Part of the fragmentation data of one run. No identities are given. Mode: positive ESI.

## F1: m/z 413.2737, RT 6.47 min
++++, above 70% of base peak: 180.956, 334.868, 337.207, 364.862, 370.892 | +++, 30-70%: 112.997, 117.070, 154.941, 167.070, 184.083, 239.931, 294.888, 310.913, 313.075, 319.197, 319.861, 320.862, 320.905, 322.218, 325.887, 330.404, 332.867, 336.857, 338.224, 338.916, 348.870, 352.882, 372.873

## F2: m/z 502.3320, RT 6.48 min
++++, above 70% of base peak: 502.338 | +++, 30-70%: 121.105, 125.001, 181.025, 274.102, 302.901, 303.039, 335.226, 367.177, 371.171, 372.819, 388.839, 420.815, 435.155, 437.190, 443.256, 445.272 | ++, 10-30%: 120.969, 131.086, 209.022, 300.885, 370.885, 377.859, 382.111, 386.852, 408.854, 425.835, 451.158

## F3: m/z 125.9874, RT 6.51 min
++++, above 70% of base peak: 95.015, 106.006, 116.934 | +, below 10%: 68.727

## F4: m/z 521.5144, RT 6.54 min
++++, above 70% of base peak: 184.075 | +++, 30-70%: 480.488, 498.503 | ++, 10-30%: 104.109, 212.078, 324.900, 339.297, 342.914, 344.955, 367.143, 369.163, 375.333, 380.851, 398.871, 410.876, 424.489, 427.850, 431.823, 442.509, 451.496, 451.991, 454.839, 458.795, 479.860, 499.171, 500.787, 504.359, 507.519

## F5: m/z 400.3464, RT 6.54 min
++++, above 70% of base peak: 321.221 | +++, 30-70%: 163.013, 171.149, 262.914, 292.902, 313.209, 321.376, 332.393, 339.225, 346.395, 360.435 | ++, 10-30%: 104.116, 112.997, 125.000, 134.999, 164.980, 172.077, 205.909, 225.114, 234.905, 283.265, 291.908, 300.895, 304.857, 319.200, 320.193, 320.870, 356.885

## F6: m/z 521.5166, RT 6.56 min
++++, above 70% of base peak: 104.107, 339.303, 442.504 | +++, 30-70%: 106.054, 174.017, 185.070, 327.232, 382.924, 386.864, 388.874, 415.841, 424.491, 428.884, 433.479, 438.303, 451.996, 460.497, 475.805, 478.843, 482.479, 489.494, 498.499, 498.669, 499.005, 499.238, 507.517, 508.005, 517.238

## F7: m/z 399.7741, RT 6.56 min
++++, above 70% of base peak: 331.219 | +++, 30-70%: 180.961, 181.037, 234.902, 272.888, 276.933, 288.947, 295.154, 304.899, 308.223, 310.920, 312.882, 313.230, 321.216, 354.209, 357.225, 367.261 | ++, 10-30%: 123.044, 141.071, 151.093, 213.922, 295.205, 296.866, 300.147, 366.834, 376.892, 377.213, 397.291

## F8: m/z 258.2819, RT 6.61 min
++++, above 70% of base peak: 234.945, 236.951 | +++, 30-70%: 133.982, 158.936, 176.983, 177.927, 194.947, 196.947, 198.918, 199.927, 200.933, 214.916, 216.930, 218.935, 237.951, 254.958 | ++, 10-30%: 145.032, 152.936, 166.929, 173.935, 174.932, 191.949, 194.913, 217.928, 235.946, 238.939, 252.934, 252.959

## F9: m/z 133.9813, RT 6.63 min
++++, above 70% of base peak: 121.089 | +++, 30-70%: 89.957, 116.928 | ++, 10-30%: 88.952, 92.047, 97.957, 97.992, 103.903, 107.075, 120.082, 122.028, 122.956, 133.982

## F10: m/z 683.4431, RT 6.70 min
++++, above 70% of base peak: 683.441 | ++, 10-30%: 340.872, 403.299, 408.821, 422.818, 522.247, 551.741, 552.293, 570.817, 574.809, 594.863, 602.767, 616.748, 621.140, 661.316 | +, below 10%: 361.248, 389.852, 437.966, 454.784, 454.848, 526.850, 531.763, 544.333, 570.769, 584.790, 586.775, 599.951, 640.247

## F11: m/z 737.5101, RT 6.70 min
++++, above 70% of base peak: 184.077 | +++, 30-70%: 737.510 | ++, 10-30%: 104.104, 107.966, 185.081, 248.082, 301.089, 315.191, 377.341, 449.102, 478.196, 577.790, 586.770, 595.757, 602.748, 646.830, 660.333, 734.540, 735.576 | +, below 10%: 527.796, 554.001, 590.783, 592.192, 632.746, 634.750, 641.219, 666.777, 680.782

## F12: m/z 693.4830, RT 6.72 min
++++, above 70% of base peak: 693.482 | ++, 10-30%: 504.821, 555.750, 584.386 | +, below 10%: 158.965, 265.281, 270.981, 288.934, 301.152, 348.858, 383.887, 398.891, 415.266, 454.792, 454.844, 474.170, 492.837, 502.739, 508.853, 549.714, 558.361, 561.531, 562.767, 585.816, 588.753, 616.175, 619.737, 679.728

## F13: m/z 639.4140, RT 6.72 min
++++, above 70% of base peak: 639.416 | ++, 10-30%: 252.057, 265.048, 301.838, 366.883, 410.856, 437.183, 446.865, 477.236, 477.930, 502.775, 542.988, 558.818, 566.678, 610.246 | +, below 10%: 104.106, 149.062, 174.133, 179.070, 338.275, 347.221, 411.247, 511.136, 523.812, 535.809, 548.777, 550.839, 593.393

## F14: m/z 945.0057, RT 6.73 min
++++, above 70% of base peak: 945.017 | +++, 30-70%: 242.156, 361.180, 674.803, 714.703, 764.687, 782.572, 788.954, 789.882, 821.105, 838.147 | ++, 10-30%: 324.025, 597.750, 689.722, 703.832, 717.445, 727.738, 735.031, 746.765, 766.681, 767.083, 798.655, 800.697, 810.645, 812.346, 857.082, 871.051, 877.124

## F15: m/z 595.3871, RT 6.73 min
++++, above 70% of base peak: 595.387 | +, below 10%: 104.106, 135.009, 146.982, 324.905, 338.872, 357.999, 374.863, 403.843, 408.846, 424.850, 435.990, 446.817, 447.787, 458.923, 464.902, 468.462, 479.524, 480.466, 481.029, 505.226, 505.800, 516.120, 520.742, 526.289, 528.340, 569.054, 586.857

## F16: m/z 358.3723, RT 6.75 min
++++, above 70% of base peak: 358.372 | +++, 30-70%: 340.364 | ++, 10-30%: 102.090, 106.087, 314.349, 341.360 | +, below 10%: 95.093, 179.150, 185.910, 188.923, 203.918, 206.916, 238.899, 254.870, 260.911, 261.911, 262.928, 277.888, 289.895, 289.919, 290.889, 296.330, 299.905, 300.909, 310.951, 312.883, 321.223, 347.180

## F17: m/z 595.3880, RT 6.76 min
++++, above 70% of base peak: 595.388 | ++, 10-30%: 104.108, 157.021, 173.110, 239.189, 275.161, 301.213, 324.901, 350.127, 378.858, 400.881, 412.314, 417.072, 442.815, 444.886, 453.376, 454.814, 463.839, 483.253, 511.267, 518.823, 526.311, 527.298, 531.144, 534.778, 537.289, 549.112, 549.201

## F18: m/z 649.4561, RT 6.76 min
++++, above 70% of base peak: 649.458 | ++, 10-30%: 131.088, 229.166, 235.119, 264.284, 272.875, 306.266, 367.322, 422.830, 443.053, 461.258, 488.838, 502.793, 519.136, 527.220, 531.378, 541.097, 544.788, 553.931, 560.772, 567.811, 580.750, 586.235, 591.035, 594.732, 607.232, 635.316, 647.418

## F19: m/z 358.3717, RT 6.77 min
++++, above 70% of base peak: 358.372 | ++, 10-30%: 106.087, 107.091, 230.908, 232.927, 237.177, 240.082, 245.868, 250.174, 254.943, 262.927, 267.914, 269.911, 270.916, 272.881, 274.920, 278.911, 283.225, 288.883, 290.899, 291.906, 296.938, 314.340, 320.884, 340.360, 341.232, 341.359, 342.376

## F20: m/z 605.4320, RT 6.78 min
++++, above 70% of base peak: 605.429 | ++, 10-30%: 135.085, 234.871, 240.027, 248.797, 258.998, 263.130, 263.234, 279.979, 367.310, 408.910, 439.233, 442.831, 459.243, 471.042, 477.236, 494.819, 495.102, 499.807, 504.825, 506.288, 506.821, 508.790, 510.835, 548.310, 562.328, 564.780, 572.744

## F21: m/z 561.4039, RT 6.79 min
++++, above 70% of base peak: 561.405 | ++, 10-30%: 386.846, 398.263, 410.763, 413.818, 424.506, 470.855, 507.489 | +, below 10%: 103.040, 224.908, 340.214, 370.889, 381.866, 394.871, 400.849, 436.792, 444.819, 447.825, 448.814, 453.312, 454.792, 473.490, 482.794, 484.864, 497.834, 499.020, 499.789, 534.263

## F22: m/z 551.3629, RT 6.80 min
++++, above 70% of base peak: 551.357 | ++, 10-30%: 114.967, 116.968, 133.963, 300.923, 306.848, 317.208, 325.844, 353.307, 367.322, 407.832, 417.759, 417.864, 433.326, 433.496, 437.258, 442.836, 442.986, 443.502, 449.456, 452.825, 457.977, 478.844, 486.803, 490.287, 492.837, 502.860, 506.311

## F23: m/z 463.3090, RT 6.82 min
++++, above 70% of base peak: 463.305 | +++, 30-70%: 136.936, 163.021, 278.167, 319.210, 377.870, 394.879 | ++, 10-30%: 140.146, 154.051, 171.063, 186.100, 212.919, 213.000, 284.932, 290.889, 295.917, 300.840, 324.842, 330.933, 331.893, 337.163, 350.891, 357.235, 360.352, 384.858, 404.135, 405.112, 434.205

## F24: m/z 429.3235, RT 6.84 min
++++, above 70% of base peak: 429.323 | ++, 10-30%: 243.915, 297.283, 316.857 | +, below 10%: 98.986, 133.066, 145.013, 156.147, 174.155, 215.111, 218.134, 261.135, 313.217, 315.856, 320.884, 321.215, 324.336, 339.230, 340.925, 360.904, 366.868, 367.249, 367.867, 369.866, 378.846, 380.180, 398.362, 419.285

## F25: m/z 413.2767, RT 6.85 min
++++, above 70% of base peak: 370.885 | +++, 30-70%: 232.933, 304.885, 310.916, 319.197, 329.873, 334.863, 336.842, 337.210, 339.233, 350.861, 350.882, 352.877, 354.884, 360.885, 381.780 | ++, 10-30%: 166.064, 184.074, 240.097, 258.057, 274.907, 279.273, 300.874, 324.222, 335.875, 338.883, 351.846, 387.910

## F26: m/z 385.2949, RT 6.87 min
++++, above 70% of base peak: 385.298 | ++, 10-30%: 109.105, 121.100, 123.042, 140.958, 172.950, 177.052, 188.917, 223.029, 224.043, 243.045, 247.246, 251.896, 252.952, 268.934, 271.312, 278.861, 292.912, 295.200, 312.916, 313.210, 325.065, 327.405, 331.223, 332.894, 336.868, 346.895, 352.858

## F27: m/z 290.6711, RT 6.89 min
++++, above 70% of base peak: 112.995, 135.087, 152.951, 179.038, 179.070, 184.072, 197.023, 203.089, 206.930, 208.025, 215.056, 227.134, 242.927, 259.905, 261.940, 269.922, 270.006, 273.885 | +++, 30-70%: 177.028, 188.915, 192.960, 200.914, 204.959, 224.917, 240.951, 253.148, 260.946, 282.020

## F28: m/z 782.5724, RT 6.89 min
++++, above 70% of base peak: 184.074 | +++, 30-70%: 146.980, 599.508, 642.263, 723.495, 724.511, 782.573 | ++, 10-30%: 111.122, 185.075, 330.223, 336.068, 415.216, 445.264, 467.261, 483.323, 515.149, 517.247, 593.830, 599.571, 606.565, 620.823, 638.750, 640.292, 642.217, 659.250, 668.716, 687.742, 718.720

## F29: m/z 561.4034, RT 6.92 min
++++, above 70% of base peak: 561.401 | +++, 30-70%: 292.888, 327.218, 380.374, 395.488, 404.867, 498.491, 536.266 | ++, 10-30%: 115.039, 185.077, 234.908, 235.137, 263.127, 288.917, 303.185, 331.139, 392.296, 412.229, 426.854, 442.501, 445.822, 459.733, 462.836, 479.027, 490.829, 496.835, 503.846, 516.799

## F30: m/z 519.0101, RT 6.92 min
++++, above 70% of base peak: 517.380 | ++, 10-30%: 184.080, 187.100, 191.043, 323.241, 334.891, 386.876, 391.390, 414.021, 416.860, 424.497, 442.501, 442.978, 452.004, 452.839, 458.821, 459.251, 468.402, 472.858, 478.322, 480.488, 480.784, 498.477, 498.516, 498.807, 507.504, 516.301 | +, below 10%: 394.882

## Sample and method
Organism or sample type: Homo sapiens
Mass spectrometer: maXis
Preparation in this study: Sputum extracted sequentially with ethyl acetate then methanol, dried and redissolved in methanol. Bruker maXis qTOF, water/acetonitrile gradient with 0.1% formic acid, 840 s run, positive ion data-dependent MS/MS.
This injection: material: sputum; clinical group: cystic fibrosis; extract: ethyl acetate then methanol; method: Bruker maXis qTOF, positive mode, LC-MS/MS
Title: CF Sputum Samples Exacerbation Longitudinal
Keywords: cystic fibrosis, sputum
Repository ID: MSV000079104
